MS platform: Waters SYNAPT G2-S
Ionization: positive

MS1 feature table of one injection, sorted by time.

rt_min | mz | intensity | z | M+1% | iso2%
0.62 | 130.087 | 1.5e4 | - | - | -
0.62 | 158.964 | 6.5e3 | - | - | -
0.62 | 109.077 | 3.7e3 | - | - | -
0.71 | 114.067 | 3.2e5 | - | - | -
0.71 | 166.084 | 3.2e5 | - | - | -
0.71 | 138.056 | 9.0e4 | - | - | -
0.71 | 182.058 | 6.5e4 | - | - | -
0.71 | 365.105 | 2.6e4 | - | - | -
0.71 | 182.079 | 2.1e4 | - | - | -
0.71 | 309.178 | 1.1e4 | - | - | -
0.71 | 184.057 | 4.5e3 | - | - | -
0.77 | 144.103 | 2.0e6 | 1 | 6 | -
0.77 | 236.998 | 9.8e4 | - | - | -
0.77 | 160.097 | 4.2e4 | - | - | -
0.77 | 252.972 | 2.1e4 | - | - | -
0.77 | 156.077 | 1.6e4 | - | - | -
0.77 | 258.980 | 1.2e4 | - | - | -
0.77 | 124.087 | 9.5e3 | - | - | -
0.77 | 126.092 | 8.7e3 | - | - | -
0.77 | 110.072 | 6.4e3 | - | - | -
0.77 | 101.060 | 4.9e3 | - | - | -
0.77 | 154.969 | 3.9e3 | - | - | -
0.77 | 173.093 | 3.1e3 | - | - | -
0.85 | 144.066 | 9.3e3 | - | - | -
0.85 | 158.118 | 5.3e3 | - | - | -
0.85 | 142.087 | 3.9e3 | - | - | -
0.85 | 197.054 | 3.1e3 | - | - | -
0.85 | 142.939 | 3.0e3 | - | - | -
0.85 | 245.150 | 2.9e3 | - | - | -
0.85 | 188.103 | 2.8e3 | - | - | -
0.91 | 215.017 | 1.8e5 | 1 | 6 | -
0.91 | 204.123 | 3.9e4 | - | - | -
0.91 | 152.032 | 1.9e4 | - | - | -
0.91 | 267.059 | 1.0e4 | - | - | -
0.91 | 290.134 | 7.1e3 | - | - | -
0.91 | 137.046 | 7.1e3 | - | - | -
0.91 | 226.069 | 7.0e3 | - | - | -
0.91 | 226.119 | 4.3e3 | - | - | -
0.91 | 145.050 | 4.2e3 | - | - | -
0.91 | 469.104 | 3.0e3 | - | - | -
